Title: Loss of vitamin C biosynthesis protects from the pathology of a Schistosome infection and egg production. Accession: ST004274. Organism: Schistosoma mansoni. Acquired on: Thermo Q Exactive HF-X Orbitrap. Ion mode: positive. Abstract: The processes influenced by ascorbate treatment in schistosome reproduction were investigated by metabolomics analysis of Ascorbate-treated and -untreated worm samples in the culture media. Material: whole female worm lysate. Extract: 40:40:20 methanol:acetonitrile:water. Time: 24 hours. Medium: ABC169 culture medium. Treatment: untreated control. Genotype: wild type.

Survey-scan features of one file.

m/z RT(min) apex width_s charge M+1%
567.960 11.53 1.8e5 15 - -
224.127 11.53 1.5e5 20 - -
252.143 11.53 1.1e5 10 - -
315.079 11.53 1.1e5 9 - -
152.070 11.53 1.0e5 20 - -
216.122 11.53 9.7e4 10 - -
270.147 11.53 8.8e4 10 - -
189.073 11.53 8.6e4 12 - -
193.001 11.53 8.6e4 36 - -
88.021 11.53 8.3e4 24 - -
143.081 11.53 7.2e4 7 - -
155.154 11.53 5.5e4 7 - -
131.081 11.55 2.1e5 13 - -
857.568 11.55 1.1e5 12 - -
114.073 11.55 7.2e4 16 - -
561.941 11.55 6.7e4 9 - -
563.976 11.57 4.6e5 14 1 19
561.953 11.57 1.6e5 10 - -
567.947 11.57 1.3e5 15 - -
212.090 11.57 1.1e5 12 - -
585.958 11.57 9.3e4 14 - -
183.061 11.57 7.1e4 9 - -
199.038 11.57 6.4e4 14 - -
148.096 11.57 6.1e4 15 - -
586.991 11.59 6.9e5 12 1 25
545.966 11.59 6.1e5 12 1 28
152.056 11.59 1.7e5 14 - -
1035.217 11.59 1.2e5 13 - -
643.942 11.59 7.7e4 9 - -
279.092 11.59 7.3e4 10 - -
112.050 11.59 6.1e4 8 - -
300.470 11.59 5.1e4 8 - -
280.983 11.61 7.2e4 14 - -
185.092 11.61 6.9e4 9 - -
100.112 11.63 1.2e5 33 - -
87.055 11.63 5.2e4 20 - -
325.160 11.65 2.3e5 16 - -
239.105 11.65 2.0e5 8 - -
779.517 11.67 2.2e5 8 - -
714.561 11.67 1.0e5 12 - -
204.994 11.67 1.0e5 29 - -
167.081 11.67 6.9e4 12 - -
272.017 11.69 9.8e4 48 - -
104.992 11.69 8.1e4 21 - -
714.725 11.71 9.4e4 13 - -
113.107 11.71 9.0e4 24 - -
240.011 11.73 1.0e5 37 - -
430.087 11.73 8.6e4 18 - -
194.084 11.73 8.1e4 13 - -
250.037 11.73 7.6e4 16 - -
203.060 11.75 8.2e4 18 - -
224.127 11.78 1.1e5 21 - -
111.091 11.78 8.6e4 14 - -
640.043 11.78 7.6e4 10 - -
221.016 11.78 5.4e4 14 - -
493.176 11.80 1.7e5 13 - -
132.065 11.80 1.1e5 43 - -
111.044 11.80 7.0e4 13 - -
82.065 11.80 5.6e4 8 - -
118.084 11.82 1.1e5 25 - -
390.876 11.82 9.2e4 22 - -
405.008 11.84 1.7e5 9 - -
143.039 11.84 6.6e4 12 - -
128.953 11.86 3.2e5 28 - -
144.927 11.86 2.2e5 32 - -
374.902 11.86 1.0e5 30 - -
452.879 11.86 9.6e4 20 - -
207.017 11.86 9.1e4 31 - -
114.073 11.86 7.8e4 9 - -
225.042 11.86 7.5e4 10 - -
375.936 11.88 1.4e5 27 - -
351.937 11.88 9.8e4 17 - -
749.654 11.88 8.9e4 9 - -
128.081 11.88 7.1e4 16 - -
78.956 11.90 1.8e5 24 - -
156.080 11.90 1.6e5 23 - -
354.284 11.90 7.1e4 14 - -
195.122 11.92 9.0e4 25 - -
275.978 11.92 8.7e4 16 - -
94.929 11.92 8.0e4 12 - -
194.154 11.92 7.1e4 15 - -
698.253 11.92 6.3e4 13 - -
239.105 11.94 2.5e5 9 - -
279.092 11.94 7.2e4 13 - -
298.943 11.96 1.2e5 42 - -
298.186 11.98 7.9e4 24 - -
392.129 11.98 7.6e4 7 - -
987.120 12.00 1.2e5 8 - -
280.983 12.00 9.2e4 10 - -
187.037 12.00 8.0e4 20 - -
817.715 12.01 1.3e5 11 - -
370.294 12.01 1.0e5 7 - -
140.002 12.01 7.9e4 14 - -
250.050 12.05 8.3e5 26 - -
147.109 12.05 7.4e5 5 - -
225.378 12.05 1.9e5 6 - -
423.181 12.05 1.6e5 16 - -
96.063 12.05 1.5e5 60 - -
212.101 12.07 2.4e5 11 - -
899.785 12.07 1.9e5 16 - -
373.098 12.07 1.1e5 13 - -
148.109 12.09 3.9e5 16 - -
147.126 12.09 2.2e5 14 - -
430.088 12.09 1.7e5 11 - -
129.102 12.11 1.4e6 16 - -
247.165 12.11 5.6e5 17 - -
207.050 12.11 3.5e5 17 - -
225.378 12.11 2.9e5 29 - -
327.079 12.11 2.6e5 19 - -
546.398 12.11 1.9e5 15 - -
170.128 12.11 1.6e5 31 - -
999.317 12.11 1.3e5 19 - -
130.083 12.13 3.2e5 8 - -
359.163 12.13 3.0e5 17 - -
363.045 12.13 2.9e5 23 - -
413.163 12.13 2.9e5 14 - -
194.084 12.13 2.0e5 19 - -
880.032 12.13 1.7e5 16 - -
100.075 12.13 1.6e5 66 - -
435.145 12.13 1.3e5 15 - -
358.199 12.15 1.8e6 14 1 14
191.076 12.15 1.1e6 17 - -
169.094 12.15 7.2e5 14 - -
130.114 12.15 3.2e5 11 - -
817.990 12.15 1.6e5 14 - -
82.065 12.15 1.6e5 19 - -
147.079 12.17 7.4e5 10 - -
112.075 12.17 3.4e5 11 - -
147.107 12.17 2.8e5 14 - -
185.068 12.17 2.6e5 14 - -
147.119 12.17 2.6e5 8 - -
84.083 12.17 2.3e5 10 - -
111.091 12.17 2.2e5 17 - -
147.102 12.17 1.9e5 19 - -
147.105 12.17 1.8e5 11 - -
225.381 12.17 1.8e5 10 - -
375.137 12.17 1.7e5 14 - -
147.145 12.19 7.6e5 14 - -
147.080 12.19 4.0e5 13 - -
147.098 12.19 1.6e5 16 - -
239.094 12.19 1.2e5 22 - -
223.063 12.21 2.8e5 146 - -
749.823 12.21 2.1e5 7 - -
102.091 12.22 3.5e5 21 - -
266.160 12.22 2.4e5 10 - -
372.100 12.22 2.0e5 19 - -
385.027 12.22 1.9e5 22 - -
136.021 12.22 1.8e5 56 - -
147.127 12.22 1.8e5 8 - -
310.201 12.22 1.0e5 7 - -
355.069 12.24 1.8e5 75 - -
88.021 12.24 1.2e5 6 - -
100.112 12.24 1.1e5 8 - -
239.105 12.26 2.8e5 16 - -
224.127 12.26 1.3e5 10 - -
246.180 12.28 3.2e5 16 - -
447.115 12.28 2.4e5 50 - -
502.372 12.28 1.8e5 73 - -
208.169 12.28 1.5e5 21 - -
156.080 12.28 1.4e5 7 - -
199.180 12.28 1.3e5 19 - -
148.060 12.28 1.3e5 13 - -
213.159 12.28 1.3e5 17 - -
93.044 12.28 1.3e5 17 - -
144.065 12.30 1.4e5 33 - -
128.070 12.32 9.8e5 149 - -
820.796 12.32 1.4e5 10 - -
118.110 12.32 1.2e5 42 - -
160.075 12.34 2.6e6 65 - -
187.037 12.34 1.2e5 14 - -
177.102 12.36 4.1e5 52 - -
146.980 12.36 1.2e5 11 - -
78.955 12.38 1.0e5 10 - -
95.085 12.38 8.5e4 9 - -
175.114 12.40 1.2e6 9 - -
126.102 12.40 1.7e5 41 - -
899.389 12.40 1.7e5 11 - -
228.195 12.40 1.6e5 37 - -
81.045 12.40 1.6e5 10 - -
255.097 12.42 3.0e5 30 - -
431.085 12.42 1.2e5 10 - -
175.103 12.43 3.4e5 16 - -
817.986 12.43 2.4e5 8 - -
817.813 12.43 1.9e5 6 - -
100.112 12.43 1.3e5 8 - -
162.112 12.45 2.6e5 31 - -
1029.636 12.45 1.5e5 15 - -
375.936 12.45 9.8e4 11 - -
175.112 12.47 8.5e5 7 - -
175.132 12.47 5.0e5 8 - -
169.133 12.47 2.6e5 22 - -
175.098 12.47 1.3e5 10 - -
175.033 12.47 1.2e5 29 - -
187.126 12.49 2.3e5 22 - -
70.066 12.49 2.1e5 17 - -
838.373 12.49 1.9e5 13 - -
172.152 12.49 1.6e5 37 - -
105.042 12.49 9.5e4 13 - -
175.162 12.51 1.3e6 25 1 8
195.087 12.51 2.2e5 47 - -
